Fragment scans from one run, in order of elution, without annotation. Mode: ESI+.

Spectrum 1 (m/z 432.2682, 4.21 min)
# m/z, RelativeIntensity
235.133, 1.00
295.154, 0.70
296.156, 0.31
227.122, 0.19
105.070, 0.17
142.078, 0.16
236.138, 0.15
223.098, 0.11
181.048, 0.10
414.219, 0.09
119.084, 0.08
157.102, 0.08
225.110, 0.08
288.178, 0.08
245.131, 0.07
176.079, 0.07
177.124, 0.07
295.111, 0.07

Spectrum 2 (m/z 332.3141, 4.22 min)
# m/z, RelativeIntensity
149.060, 1.00
105.033, 0.23
314.272, 0.11
150.062, 0.10
251.170, 0.10
277.079, 0.09
185.117, 0.07
301.119, 0.07
330.167, 0.07
167.074, 0.07
175.117, 0.07
203.092, 0.07
309.064, 0.07
137.058, 0.06
248.138, 0.06
253.978, 0.06
315.197, 0.06
330.218, 0.06

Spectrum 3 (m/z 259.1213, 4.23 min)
# m/z, RelativeIntensity
163.077, 1.00
139.071, 0.62
257.247, 0.51
196.109, 0.42
208.098, 0.41
228.781, 0.38
125.057, 0.36
145.076, 0.36
213.089, 0.35
220.082, 0.35
221.154, 0.35
124.085, 0.33
127.117, 0.33
128.985, 0.33
137.060, 0.33
179.107, 0.33
188.072, 0.33
185.084, 0.32

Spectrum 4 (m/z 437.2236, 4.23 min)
# m/z, RelativeIntensity
377.154, 1.00
378.162, 0.36
235.133, 0.35
435.269, 0.33
435.238, 0.30
246.141, 0.22
228.128, 0.21
318.142, 0.19
261.119, 0.17
379.161, 0.16
295.159, 0.16
317.135, 0.16
422.239, 0.16
133.100, 0.15
217.127, 0.15
296.157, 0.14
298.087, 0.14
357.167, 0.14

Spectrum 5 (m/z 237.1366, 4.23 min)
# m/z, RelativeIntensity
163.076, 1.00
105.033, 0.73
115.075, 0.27
164.080, 0.15
204.048, 0.08
194.129, 0.06
216.115, 0.06
104.894, 0.06
117.091, 0.06
188.058, 0.06
226.107, 0.06
97.063, 0.05
148.085, 0.05
174.100, 0.05
177.114, 0.05
219.142, 0.05
98.067, 0.05
163.120, 0.05

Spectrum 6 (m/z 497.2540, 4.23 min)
# m/z, RelativeIntensity
261.110, 1.00
259.094, 0.89
260.096, 0.20
262.110, 0.09
111.075, 0.07
117.068, 0.06
263.112, 0.06
227.062, 0.06
341.134, 0.06
143.107, 0.05
186.095, 0.04
479.306, 0.04
215.022, 0.04
305.130, 0.04
377.160, 0.04
121.104, 0.04
153.054, 0.04
223.086, 0.04

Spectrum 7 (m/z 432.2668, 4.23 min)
# m/z, RelativeIntensity
245.137, 1.00
415.233, 0.58
227.128, 0.48
235.132, 0.19
397.219, 0.17
416.237, 0.16
295.154, 0.13
228.130, 0.09
246.146, 0.09
398.225, 0.08
171.104, 0.08
125.096, 0.06
189.109, 0.06
247.143, 0.05
117.069, 0.04
418.155, 0.04
107.085, 0.04
225.130, 0.04

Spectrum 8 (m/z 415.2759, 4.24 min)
# m/z, RelativeIntensity
227.128, 1.00
189.111, 0.49
171.101, 0.42
397.224, 0.39
261.109, 0.38
262.111, 0.27
228.131, 0.23
125.095, 0.21
259.093, 0.16
172.108, 0.10
135.081, 0.10
97.099, 0.09
399.229, 0.09
263.147, 0.08
182.054, 0.08
245.101, 0.07
255.142, 0.07
322.150, 0.07

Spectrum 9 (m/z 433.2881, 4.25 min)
# m/z, RelativeIntensity
245.138, 1.00
415.232, 0.53
227.128, 0.44
397.221, 0.23
189.112, 0.11
246.144, 0.11
171.101, 0.09
416.236, 0.09
228.130, 0.08
125.095, 0.07
398.228, 0.05
91.058, 0.04
172.104, 0.04
431.235, 0.04
149.060, 0.04
415.006, 0.03
417.244, 0.03

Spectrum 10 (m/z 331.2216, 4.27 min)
# m/z, RelativeIntensity
149.059, 1.00
105.033, 0.20
150.065, 0.14
177.088, 0.13
201.023, 0.09
240.080, 0.09
151.076, 0.08
153.096, 0.08
189.079, 0.08
209.954, 0.08
215.143, 0.08
253.098, 0.08
253.139, 0.08
201.127, 0.08
137.060, 0.07
209.126, 0.07
293.030, 0.07
298.193, 0.07

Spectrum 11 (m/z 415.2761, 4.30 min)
# m/z, RelativeIntensity
227.127, 1.00
171.102, 0.91
228.132, 0.40
397.225, 0.29
125.096, 0.24
398.230, 0.18
261.111, 0.16
117.073, 0.15
153.084, 0.15
189.116, 0.15
235.131, 0.15
227.095, 0.12
379.253, 0.10
207.110, 0.09
236.090, 0.09
298.149, 0.09
233.120, 0.09
354.106, 0.09

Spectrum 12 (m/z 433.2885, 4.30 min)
# m/z, RelativeIntensity
415.232, 1.00
227.128, 0.92
245.139, 0.65
397.222, 0.35
416.237, 0.25
228.132, 0.11
246.144, 0.07
171.102, 0.07
125.097, 0.06
189.110, 0.06
417.243, 0.05
398.227, 0.05
107.086, 0.05

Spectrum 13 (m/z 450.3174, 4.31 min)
# m/z, RelativeIntensity
415.233, 1.00
227.128, 0.78
397.224, 0.34
245.139, 0.31
416.234, 0.21
398.221, 0.09
228.130, 0.08
447.267, 0.07
417.239, 0.06
125.096, 0.04
189.109, 0.04
153.090, 0.04
107.085, 0.04
182.086, 0.03
246.144, 0.03
448.238, 0.03

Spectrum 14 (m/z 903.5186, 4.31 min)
# m/z, RelativeIntensity
471.191, 1.00
301.093, 0.49
472.197, 0.28
245.068, 0.25
319.108, 0.18
227.060, 0.15
283.087, 0.12
209.046, 0.10
227.132, 0.10
271.147, 0.08
810.956, 0.08
473.194, 0.08
738.969, 0.08
226.113, 0.07
521.276, 0.07
821.743, 0.07
195.128, 0.06
401.247, 0.06

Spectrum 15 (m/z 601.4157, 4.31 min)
# m/z, RelativeIntensity
365.138, 1.00
366.141, 0.24
261.111, 0.16
131.084, 0.09
284.169, 0.08
492.189, 0.07
281.041, 0.06
599.340, 0.06
92.059, 0.06
236.111, 0.06
386.037, 0.06
163.074, 0.06
195.136, 0.06
386.205, 0.06
137.100, 0.06
505.242, 0.06
247.153, 0.05
309.204, 0.05

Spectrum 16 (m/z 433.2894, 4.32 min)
# m/z, RelativeIntensity
227.128, 1.00
415.232, 0.97
245.139, 0.65
397.223, 0.41
416.236, 0.30
228.132, 0.23
171.101, 0.17
246.142, 0.15
167.105, 0.08
241.146, 0.07
417.237, 0.07
431.243, 0.07
143.105, 0.06
398.227, 0.06
125.097, 0.06
259.151, 0.05
107.085, 0.05
229.144, 0.05

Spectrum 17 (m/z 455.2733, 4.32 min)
# m/z, RelativeIntensity
435.235, 1.00
383.164, 0.82
453.280, 0.74
165.997, 0.67
393.309, 0.67
133.090, 0.64
267.171, 0.64
276.011, 0.64
157.087, 0.62
419.243, 0.62
135.075, 0.59
231.079, 0.59
340.147, 0.59
373.197, 0.59
401.163, 0.59
421.227, 0.59
437.969, 0.59
200.147, 0.56

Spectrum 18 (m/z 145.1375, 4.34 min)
# m/z, RelativeIntensity
117.091, 1.00
109.102, 0.80
103.077, 0.72
115.074, 0.71
104.078, 0.21
127.113, 0.18
105.072, 0.16
118.100, 0.14
129.068, 0.13
122.026, 0.13
97.099, 0.12
99.080, 0.12
111.081, 0.12
104.010, 0.11
117.065, 0.11
121.968, 0.11

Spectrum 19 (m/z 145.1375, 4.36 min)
# m/z, RelativeIntensity
117.093, 1.00
103.074, 0.59
109.101, 0.31
104.080, 0.31
127.122, 0.24
122.021, 0.23
121.085, 0.18
132.028, 0.18
96.984, 0.18
143.026, 0.18
118.095, 0.16
99.078, 0.15
115.073, 0.15
132.957, 0.15
125.095, 0.14
104.007, 0.13

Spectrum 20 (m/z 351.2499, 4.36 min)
# m/z, RelativeIntensity
349.197, 1.00
332.193, 0.53
96.042, 0.51
109.100, 0.51
151.102, 0.49
193.100, 0.47
309.155, 0.47
273.154, 0.45
227.134, 0.42
263.134, 0.42
266.028, 0.42
293.215, 0.42
115.094, 0.40
147.075, 0.40
223.059, 0.38
255.184, 0.38
294.149, 0.38
125.095, 0.36

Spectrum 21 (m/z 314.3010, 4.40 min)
# m/z, RelativeIntensity
149.059, 1.00
105.032, 0.41
278.248, 0.26
106.036, 0.18
150.064, 0.16
295.223, 0.13
209.114, 0.09
131.050, 0.07
287.150, 0.07
296.251, 0.07
143.107, 0.07
137.090, 0.07
194.149, 0.07
295.194, 0.07
311.249, 0.07
109.066, 0.06
232.077, 0.06
233.115, 0.06

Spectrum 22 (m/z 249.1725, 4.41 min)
# m/z, RelativeIntensity
247.130, 1.00
153.057, 0.35
115.077, 0.34
136.080, 0.32
185.074, 0.32
185.017, 0.31
194.088, 0.31
147.119, 0.30
209.126, 0.30
231.136, 0.30
154.126, 0.29
155.105, 0.29
208.939, 0.29
229.161, 0.29
104.998, 0.27
145.095, 0.27
179.001, 0.27
191.034, 0.27

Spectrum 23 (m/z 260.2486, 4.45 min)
# m/z, RelativeIntensity
106.086, 1.00
199.168, 0.68
242.215, 0.19
125.059, 0.17
179.105, 0.16
200.176, 0.15
220.100, 0.14
243.109, 0.14
142.075, 0.14
217.154, 0.14
220.120, 0.14
107.086, 0.13
139.072, 0.13
203.078, 0.12
213.141, 0.12
183.140, 0.12
196.087, 0.12
238.113, 0.12

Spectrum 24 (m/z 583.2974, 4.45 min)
# m/z, RelativeIntensity
581.356, 1.00
581.323, 0.74
133.086, 0.64
343.150, 0.64
143.084, 0.53
261.146, 0.49
567.311, 0.47
581.208, 0.46
91.058, 0.39
276.179, 0.39
323.225, 0.39
144.077, 0.38
261.117, 0.38
524.224, 0.38
118.073, 0.36
132.038, 0.36
95.045, 0.35
302.148, 0.35

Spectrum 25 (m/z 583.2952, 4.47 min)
# m/z, RelativeIntensity
143.084, 1.00
177.114, 0.69
581.364, 0.68
267.144, 0.62
581.322, 0.60
523.203, 0.52
227.131, 0.49
261.110, 0.48
146.095, 0.47
551.370, 0.43
155.099, 0.40
105.073, 0.39
261.148, 0.38
128.059, 0.37
133.084, 0.36
107.088, 0.34
115.052, 0.34
219.124, 0.33

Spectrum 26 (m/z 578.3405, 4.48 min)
# m/z, RelativeIntensity
337.103, 1.00
338.106, 0.32
441.209, 0.32
261.107, 0.29
381.196, 0.19
365.137, 0.17
261.152, 0.17
445.255, 0.13
501.227, 0.13
576.331, 0.13
177.113, 0.12
442.221, 0.12
502.234, 0.11
262.114, 0.11
321.160, 0.11
322.182, 0.10
337.197, 0.10
245.137, 0.10

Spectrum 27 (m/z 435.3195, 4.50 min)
# m/z, RelativeIntensity
433.255, 1.00
245.141, 0.28
329.178, 0.28
338.097, 0.27
365.139, 0.27
385.182, 0.26
229.156, 0.23
351.140, 0.22
324.151, 0.21
217.045, 0.20
99.045, 0.20
137.058, 0.20
288.128, 0.20
329.106, 0.20
385.221, 0.20
419.209, 0.20
106.068, 0.19
283.125, 0.19

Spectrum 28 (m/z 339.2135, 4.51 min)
# m/z, RelativeIntensity
337.104, 1.00
135.080, 0.06
197.155, 0.06
248.166, 0.06
270.094, 0.06
263.108, 0.05
331.212, 0.05
337.191, 0.05
105.033, 0.05
128.036, 0.05
171.131, 0.05
245.131, 0.05
262.109, 0.05
223.062, 0.05
105.065, 0.04
175.073, 0.04
272.957, 0.04
317.074, 0.04

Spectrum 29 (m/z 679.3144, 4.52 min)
# m/z, RelativeIntensity
365.136, 1.00
337.105, 0.45
366.137, 0.29
338.107, 0.20
339.181, 0.11
677.436, 0.10
549.259, 0.07
172.100, 0.07
126.060, 0.06
214.141, 0.06
567.335, 0.06
584.689, 0.06
606.161, 0.06
677.373, 0.06
167.046, 0.06
293.141, 0.06
347.233, 0.06
497.154, 0.06

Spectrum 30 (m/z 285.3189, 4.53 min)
# m/z, RelativeIntensity
240.232, 1.00
241.237, 0.17
226.219, 0.09
121.100, 0.08
217.160, 0.08
93.066, 0.08
125.059, 0.08
263.104, 0.08
236.135, 0.08
267.197, 0.07
268.271, 0.07
277.142, 0.07
283.151, 0.07
139.111, 0.07
201.099, 0.07
251.059, 0.07
267.173, 0.07
151.039, 0.07

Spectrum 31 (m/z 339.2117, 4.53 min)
# m/z, RelativeIntensity
337.104, 1.00
105.034, 0.10
103.056, 0.05
320.233, 0.05
337.191, 0.05
207.104, 0.05
192.085, 0.05
230.089, 0.05
259.214, 0.05
329.196, 0.04
127.039, 0.04
196.954, 0.04
211.065, 0.04
277.198, 0.04
279.231, 0.04
295.241, 0.04
311.049, 0.04
160.989, 0.04

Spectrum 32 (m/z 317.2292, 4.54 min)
# m/z, RelativeIntensity
149.059, 1.00
105.034, 0.27
150.064, 0.19
129.056, 0.13
263.201, 0.12
315.162, 0.10
245.188, 0.10
243.063, 0.08
101.061, 0.08
111.046, 0.08
249.192, 0.08
260.073, 0.08
243.100, 0.08
283.192, 0.08
300.164, 0.08
163.074, 0.07
256.090, 0.07
130.984, 0.07

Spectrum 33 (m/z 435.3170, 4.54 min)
# m/z, RelativeIntensity
433.250, 1.00
399.238, 0.91
267.162, 0.70
336.064, 0.70
314.129, 0.61
433.205, 0.61
133.109, 0.59
296.134, 0.59
354.213, 0.57
417.256, 0.57
124.074, 0.55
205.074, 0.55
247.140, 0.55
408.716, 0.55
122.113, 0.52
227.125, 0.52
229.139, 0.52
230.153, 0.52

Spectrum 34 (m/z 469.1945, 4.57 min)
# m/z, RelativeIntensity
261.109, 1.00
466.253, 0.69
233.081, 0.62
133.107, 0.47
262.112, 0.45
297.134, 0.45
263.070, 0.41
431.315, 0.41
435.285, 0.41
467.236, 0.41
353.121, 0.40
310.681, 0.38
311.200, 0.38
343.198, 0.38
348.181, 0.38
387.112, 0.38
123.117, 0.36
209.149, 0.36

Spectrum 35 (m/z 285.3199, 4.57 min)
# m/z, RelativeIntensity
240.232, 1.00
241.234, 0.28
283.157, 0.09
156.040, 0.07
113.057, 0.07
209.136, 0.07
231.176, 0.07
117.974, 0.07
220.079, 0.07
167.007, 0.06
191.116, 0.06
261.103, 0.06
265.128, 0.06
189.164, 0.06
236.166, 0.06
95.084, 0.06
200.128, 0.06
233.187, 0.06

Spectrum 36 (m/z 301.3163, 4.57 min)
# m/z, RelativeIntensity
240.232, 1.00
241.238, 0.17
113.061, 0.11
242.240, 0.08
252.119, 0.05
246.113, 0.04
129.026, 0.04
225.104, 0.04
277.165, 0.04
290.156, 0.04
283.125, 0.04
107.049, 0.04
247.153, 0.04
106.027, 0.04
244.018, 0.04
249.179, 0.04
254.242, 0.04
125.133, 0.03

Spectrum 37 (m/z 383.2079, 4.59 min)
# m/z, RelativeIntensity
323.145, 1.00
133.102, 0.31
324.149, 0.27
121.100, 0.25
211.114, 0.19
94.073, 0.17
161.133, 0.17
184.126, 0.16
181.106, 0.16
202.172, 0.16
296.202, 0.16
367.213, 0.16
119.086, 0.15
265.112, 0.15
323.227, 0.15
258.204, 0.14
288.107, 0.14
328.277, 0.14

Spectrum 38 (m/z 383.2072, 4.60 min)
# m/z, RelativeIntensity
323.144, 1.00
366.109, 0.31
381.185, 0.30
347.230, 0.27
381.234, 0.25
323.191, 0.24
163.104, 0.21
92.944, 0.20
210.159, 0.20
220.226, 0.20
249.119, 0.20
354.209, 0.20
121.101, 0.20
221.118, 0.19
137.095, 0.18
144.094, 0.18
192.112, 0.18
211.132, 0.18

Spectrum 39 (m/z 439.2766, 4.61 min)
# m/z, RelativeIntensity
407.268, 1.00
437.239, 0.84
267.122, 0.82
185.114, 0.67
421.265, 0.64
238.171, 0.62
250.121, 0.62
109.104, 0.58
247.121, 0.58
328.137, 0.58
137.095, 0.56
271.095, 0.56
377.139, 0.53
408.234, 0.53
119.087, 0.51
163.051, 0.51
419.205, 0.51
147.119, 0.49

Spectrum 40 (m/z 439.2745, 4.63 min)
# m/z, RelativeIntensity
437.283, 1.00
437.255, 0.95
436.271, 0.90
296.163, 0.74
105.035, 0.72
235.207, 0.72
251.078, 0.69
229.203, 0.67
365.071, 0.67
406.256, 0.67
141.095, 0.64
321.162, 0.61
149.096, 0.59
159.117, 0.59
293.212, 0.59
368.071, 0.59
385.268, 0.59
437.707, 0.59

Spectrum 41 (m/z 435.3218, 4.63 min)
# m/z, RelativeIntensity
399.240, 1.00
227.127, 0.74
400.245, 0.47
433.258, 0.42
433.303, 0.37
245.141, 0.24
209.071, 0.24
245.081, 0.24
433.213, 0.22
177.133, 0.20
311.333, 0.20
210.119, 0.19
368.094, 0.18
105.036, 0.17
233.090, 0.17
391.289, 0.17
148.075, 0.17
167.104, 0.17

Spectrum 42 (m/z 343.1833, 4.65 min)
# m/z, RelativeIntensity
163.075, 1.00
240.233, 0.39
105.033, 0.28
241.230, 0.14
106.037, 0.06
341.241, 0.06
143.079, 0.05
103.856, 0.04
209.063, 0.04
217.113, 0.04
306.174, 0.04
223.104, 0.04
267.204, 0.04
282.169, 0.04
261.138, 0.04
262.055, 0.04
313.086, 0.04
336.170, 0.04

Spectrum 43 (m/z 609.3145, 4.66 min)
# m/z, RelativeIntensity
607.324, 1.00
129.072, 0.85
293.167, 0.77
128.060, 0.54
575.353, 0.46
527.263, 0.45
606.357, 0.42
187.092, 0.39
376.182, 0.39
373.165, 0.38
119.070, 0.36
153.096, 0.36
335.175, 0.36
370.206, 0.36
469.119, 0.36
544.146, 0.36
173.103, 0.35
292.158, 0.35

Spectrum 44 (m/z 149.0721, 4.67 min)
# m/z, RelativeIntensity
105.034, 1.00
106.033, 0.25
139.051, 0.22
130.008, 0.20
133.003, 0.19
138.065, 0.18

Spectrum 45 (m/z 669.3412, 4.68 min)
# m/z, RelativeIntensity
129.068, 1.00
209.129, 0.50
667.373, 0.46
373.204, 0.39
667.267, 0.39
263.132, 0.38
293.185, 0.36
434.667, 0.36
548.794, 0.35
91.058, 0.34
120.076, 0.34
145.067, 0.34
578.131, 0.34
115.052, 0.33
147.082, 0.33
522.516, 0.33
633.374, 0.33
666.427, 0.33

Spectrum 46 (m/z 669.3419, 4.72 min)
# m/z, RelativeIntensity
316.284, 1.00
609.256, 0.44
288.291, 0.42
489.212, 0.37
181.097, 0.34
169.104, 0.33
243.041, 0.32
309.146, 0.29
550.808, 0.29
157.100, 0.28
223.137, 0.28
381.244, 0.28
171.097, 0.27
353.207, 0.27
411.241, 0.27
291.152, 0.26
438.769, 0.26
465.252, 0.26

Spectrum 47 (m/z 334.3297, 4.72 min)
# m/z, RelativeIntensity
149.060, 1.00
105.035, 0.26
316.281, 0.14
150.063, 0.11
332.319, 0.11
298.311, 0.10
104.065, 0.10
155.140, 0.09
183.967, 0.09
195.028, 0.09
188.099, 0.08
163.070, 0.08
223.095, 0.08
278.106, 0.08
299.073, 0.08
319.145, 0.08
283.155, 0.07
107.957, 0.07

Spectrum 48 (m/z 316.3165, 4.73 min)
# m/z, RelativeIntensity
280.263, 1.00
149.060, 0.84
250.253, 0.26
105.034, 0.24
281.266, 0.21
150.063, 0.18
298.276, 0.18
214.217, 0.10
278.253, 0.06
299.277, 0.05
125.096, 0.04
263.240, 0.04
197.187, 0.04
251.254, 0.04
113.062, 0.03
260.179, 0.03

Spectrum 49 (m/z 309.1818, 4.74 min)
# m/z, RelativeIntensity
235.078, 1.00
161.059, 0.57
277.122, 0.56
133.063, 0.55
229.086, 0.43
147.044, 0.43
107.049, 0.40
119.048, 0.38
137.059, 0.38
249.130, 0.38
185.097, 0.38
267.102, 0.37
162.067, 0.36
255.101, 0.36
128.063, 0.33
163.072, 0.32
115.056, 0.29
201.094, 0.27

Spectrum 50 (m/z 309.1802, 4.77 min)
# m/z, RelativeIntensity
161.059, 1.00
277.123, 0.78
235.076, 0.77
162.066, 0.69
137.060, 0.68
147.081, 0.67
185.097, 0.58
107.051, 0.50
278.127, 0.45
163.073, 0.42
229.085, 0.42
267.100, 0.41
178.076, 0.40
255.099, 0.39
133.065, 0.38
119.050, 0.37
191.107, 0.35
145.064, 0.35

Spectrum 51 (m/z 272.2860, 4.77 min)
# m/z, RelativeIntensity
254.248, 1.00
255.252, 0.40
224.240, 0.15
256.119, 0.09
101.062, 0.09
128.059, 0.09
257.176, 0.09
214.127, 0.08
195.100, 0.08
236.236, 0.08
107.084, 0.08
163.151, 0.08
193.073, 0.08
237.185, 0.08
105.072, 0.07
183.178, 0.07
237.249, 0.07
113.096, 0.07

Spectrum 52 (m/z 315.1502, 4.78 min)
# m/z, RelativeIntensity
149.059, 1.00
105.034, 0.41
150.064, 0.20
277.209, 0.12
279.198, 0.10
298.176, 0.09
295.227, 0.09
272.114, 0.08
243.122, 0.08
222.101, 0.07
283.188, 0.07
211.080, 0.07
103.076, 0.07
211.999, 0.07
216.080, 0.07
263.202, 0.07
295.139, 0.07
313.136, 0.07

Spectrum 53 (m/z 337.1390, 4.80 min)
# m/z, RelativeIntensity
335.220, 1.00
223.086, 0.18
131.087, 0.17
151.071, 0.17
277.103, 0.17
242.124, 0.16
135.117, 0.15
163.069, 0.15
173.087, 0.15
199.134, 0.14
282.179, 0.14
301.216, 0.14
165.091, 0.14
171.139, 0.14
319.096, 0.14
133.977, 0.13
154.139, 0.13
185.052, 0.13

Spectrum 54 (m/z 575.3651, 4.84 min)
# m/z, RelativeIntensity
337.104, 1.00
401.220, 0.36
557.297, 0.32
261.109, 0.31
365.136, 0.29
558.305, 0.27
227.130, 0.26
338.106, 0.25
383.206, 0.22
387.201, 0.22
335.220, 0.21
388.210, 0.17
213.114, 0.12
402.216, 0.12
230.246, 0.10
539.283, 0.10
539.361, 0.10
573.296, 0.09

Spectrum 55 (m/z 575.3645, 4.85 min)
# m/z, RelativeIntensity
337.102, 1.00
261.110, 0.47
365.137, 0.38
338.107, 0.34
227.128, 0.30
387.199, 0.27
401.217, 0.24
245.142, 0.20
539.282, 0.20
415.231, 0.19
557.294, 0.18
261.150, 0.17
369.198, 0.17
231.125, 0.16
213.111, 0.16
416.233, 0.14
125.093, 0.12
228.126, 0.12

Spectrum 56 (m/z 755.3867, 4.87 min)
# m/z, RelativeIntensity
195.118, 1.00
515.222, 0.80
143.083, 0.69
105.071, 0.66
169.104, 0.66
145.100, 0.58
551.344, 0.56
575.235, 0.54
235.154, 0.53
254.159, 0.53
695.276, 0.53
689.137, 0.47
107.051, 0.46
137.097, 0.46
154.074, 0.46
211.098, 0.46
212.112, 0.46
518.832, 0.44

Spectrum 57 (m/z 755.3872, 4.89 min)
# m/z, RelativeIntensity
143.084, 1.00
131.083, 0.68
195.114, 0.58
395.176, 0.58
117.070, 0.56
179.079, 0.52
199.110, 0.52
144.089, 0.51
169.102, 0.51
181.097, 0.49
575.235, 0.43
196.116, 0.40
213.130, 0.39
209.060, 0.38
516.231, 0.38
296.678, 0.37
497.797, 0.37
201.127, 0.36

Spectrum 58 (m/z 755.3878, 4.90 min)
# m/z, RelativeIntensity
117.072, 1.00
253.160, 0.78
195.112, 0.77
395.186, 0.75
143.083, 0.69
131.082, 0.66
271.172, 0.63
135.080, 0.60
207.115, 0.57
613.295, 0.57
516.240, 0.54
129.069, 0.52
455.203, 0.52
575.247, 0.52
742.383, 0.52
141.066, 0.51
155.085, 0.51
254.169, 0.48

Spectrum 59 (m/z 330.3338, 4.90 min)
# m/z, RelativeIntensity
149.060, 1.00
105.033, 0.34
294.282, 0.25
251.207, 0.15
98.983, 0.14
150.062, 0.12
227.029, 0.09
295.277, 0.09
295.226, 0.08
169.098, 0.08
127.111, 0.07
194.991, 0.07
315.197, 0.07
155.108, 0.07
184.066, 0.07
293.209, 0.07
108.058, 0.07
159.115, 0.07

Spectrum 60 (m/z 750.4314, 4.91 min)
# m/z, RelativeIntensity
613.284, 1.00
195.115, 0.36
673.304, 0.33
614.291, 0.30
253.158, 0.29
129.069, 0.28
373.203, 0.27
314.184, 0.24
554.269, 0.21
433.221, 0.20
209.128, 0.18
493.242, 0.18
553.264, 0.18
264.174, 0.17
376.186, 0.16
181.074, 0.15
455.199, 0.14
748.422, 0.14

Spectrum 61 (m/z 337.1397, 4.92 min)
# m/z, RelativeIntensity
335.219, 1.00
167.082, 0.16
190.084, 0.14
229.119, 0.14
254.143, 0.14
303.157, 0.14
203.137, 0.13
211.152, 0.13
245.066, 0.13
78.916, 0.12
127.082, 0.12
141.878, 0.12
187.146, 0.12
210.096, 0.12
127.115, 0.12
151.042, 0.12
253.007, 0.12
255.171, 0.12

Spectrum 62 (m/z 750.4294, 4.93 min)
# m/z, RelativeIntensity
613.288, 1.00
373.205, 0.67
493.244, 0.53
195.116, 0.47
614.297, 0.46
210.130, 0.39
313.180, 0.37
553.262, 0.36
253.159, 0.35
673.304, 0.32
494.252, 0.31
155.084, 0.29
674.312, 0.29
119.083, 0.29
209.130, 0.28
273.164, 0.27
141.065, 0.26
117.065, 0.26

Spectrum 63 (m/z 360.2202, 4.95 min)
# m/z, RelativeIntensity
163.074, 1.00
105.034, 0.34
164.079, 0.14
358.164, 0.08
249.132, 0.07
120.997, 0.07
325.212, 0.05
217.054, 0.05
157.050, 0.05
165.091, 0.05
171.102, 0.05
215.088, 0.05
205.126, 0.04
250.137, 0.04
294.241, 0.04
297.206, 0.04
357.164, 0.04
141.022, 0.04

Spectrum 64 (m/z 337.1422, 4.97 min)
# m/z, RelativeIntensity
335.223, 1.00
163.077, 0.27
119.020, 0.26
245.097, 0.25
267.126, 0.24
298.122, 0.24
107.054, 0.23
245.072, 0.22
127.111, 0.21
256.090, 0.21
265.206, 0.21
319.138, 0.21
335.299, 0.21
158.101, 0.20
245.138, 0.20
252.015, 0.20
273.171, 0.20
286.177, 0.20

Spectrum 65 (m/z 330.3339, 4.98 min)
# m/z, RelativeIntensity
294.279, 1.00
149.060, 0.66
295.282, 0.23
312.286, 0.20
264.268, 0.19
105.032, 0.14
277.251, 0.12
211.206, 0.08
150.064, 0.08
155.106, 0.06
93.055, 0.06
217.121, 0.06
262.252, 0.06
296.287, 0.06
135.082, 0.06
228.236, 0.06
265.278, 0.06
313.094, 0.05

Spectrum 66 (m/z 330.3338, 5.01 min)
# m/z, RelativeIntensity
149.059, 1.00
105.033, 0.32
125.097, 0.21
294.277, 0.17
135.117, 0.13
277.214, 0.12
150.062, 0.11
98.985, 0.11
252.138, 0.09
119.087, 0.08
193.095, 0.08
311.193, 0.08
99.076, 0.08
111.063, 0.07
188.121, 0.07
245.047, 0.07
252.106, 0.07
315.127, 0.07

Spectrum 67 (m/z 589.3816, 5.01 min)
# m/z, RelativeIntensity
401.217, 1.00
415.232, 0.77
571.313, 0.74
553.299, 0.74
383.208, 0.54
227.128, 0.49
402.220, 0.29
572.312, 0.26
554.307, 0.22
213.112, 0.19
416.235, 0.19
535.286, 0.15
397.220, 0.14
384.208, 0.12
228.126, 0.11
365.197, 0.11
398.221, 0.11
125.095, 0.10

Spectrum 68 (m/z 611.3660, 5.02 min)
# m/z, RelativeIntensity
609.246, 1.00
553.266, 0.86
333.204, 0.83
227.129, 0.81
609.338, 0.81
265.150, 0.76
353.188, 0.69
592.344, 0.67
136.124, 0.62
281.131, 0.62
365.163, 0.62
381.239, 0.62
431.721, 0.62
125.057, 0.60
471.252, 0.60
128.065, 0.57
158.106, 0.57
161.096, 0.57

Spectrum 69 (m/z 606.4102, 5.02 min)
# m/z, RelativeIntensity
401.217, 1.00
365.135, 0.90
227.127, 0.85
571.313, 0.66
415.232, 0.63
553.297, 0.45
402.224, 0.33
125.096, 0.24
337.108, 0.23
572.316, 0.22
366.140, 0.20
383.214, 0.19
213.116, 0.18
261.106, 0.18
589.328, 0.17
107.086, 0.15
413.251, 0.14
367.147, 0.14

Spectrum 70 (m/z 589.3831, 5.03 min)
# m/z, RelativeIntensity
401.215, 1.00
571.311, 0.59
415.231, 0.50
227.127, 0.42
553.296, 0.41
397.221, 0.27
402.222, 0.24
351.219, 0.20
245.137, 0.19
572.315, 0.19
554.308, 0.17
383.204, 0.17
125.095, 0.15
213.113, 0.14
384.210, 0.14
398.226, 0.12
416.235, 0.12
535.287, 0.12

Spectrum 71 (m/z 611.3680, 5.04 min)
# m/z, RelativeIntensity
121.067, 1.00
609.349, 0.81
431.696, 0.51
187.078, 0.49
273.194, 0.46
337.098, 0.46
581.377, 0.46
123.083, 0.44
155.097, 0.43
359.180, 0.41
453.215, 0.41
471.192, 0.41
229.106, 0.40
229.155, 0.40
420.272, 0.40
172.993, 0.38
227.131, 0.38
245.075, 0.38

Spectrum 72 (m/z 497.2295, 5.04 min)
# m/z, RelativeIntensity
261.108, 1.00
211.022, 0.18
427.123, 0.18
210.136, 0.17
420.668, 0.17
111.083, 0.17
106.073, 0.16
150.132, 0.16
293.028, 0.16
310.334, 0.16
341.197, 0.16
461.310, 0.16
209.152, 0.15
279.128, 0.15
293.215, 0.15
410.160, 0.15
441.287, 0.15
243.143, 0.15

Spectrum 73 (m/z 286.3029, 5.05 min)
# m/z, RelativeIntensity
268.264, 1.00
269.267, 0.17
238.252, 0.11
270.273, 0.06
251.194, 0.06
239.249, 0.05
226.125, 0.05
215.098, 0.04
183.035, 0.04
209.085, 0.04
211.097, 0.04
193.191, 0.04
107.082, 0.04
267.064, 0.04
267.298, 0.04
175.157, 0.04
177.122, 0.04
217.192, 0.04

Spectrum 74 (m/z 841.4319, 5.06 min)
# m/z, RelativeIntensity
154.078, 1.00
91.056, 0.93
179.085, 0.93
192.096, 0.91
399.214, 0.91
279.175, 0.89
157.102, 0.87
193.104, 0.87
543.241, 0.82
421.189, 0.78
602.267, 0.73
839.319, 0.69
223.142, 0.67
499.320, 0.67
481.217, 0.64
541.242, 0.64
553.545, 0.64
640.307, 0.64

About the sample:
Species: Homo sapiens
Instrument: maXis
Preparation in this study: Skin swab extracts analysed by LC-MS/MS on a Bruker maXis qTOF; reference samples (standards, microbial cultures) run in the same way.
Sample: material: skin swab
Dataset: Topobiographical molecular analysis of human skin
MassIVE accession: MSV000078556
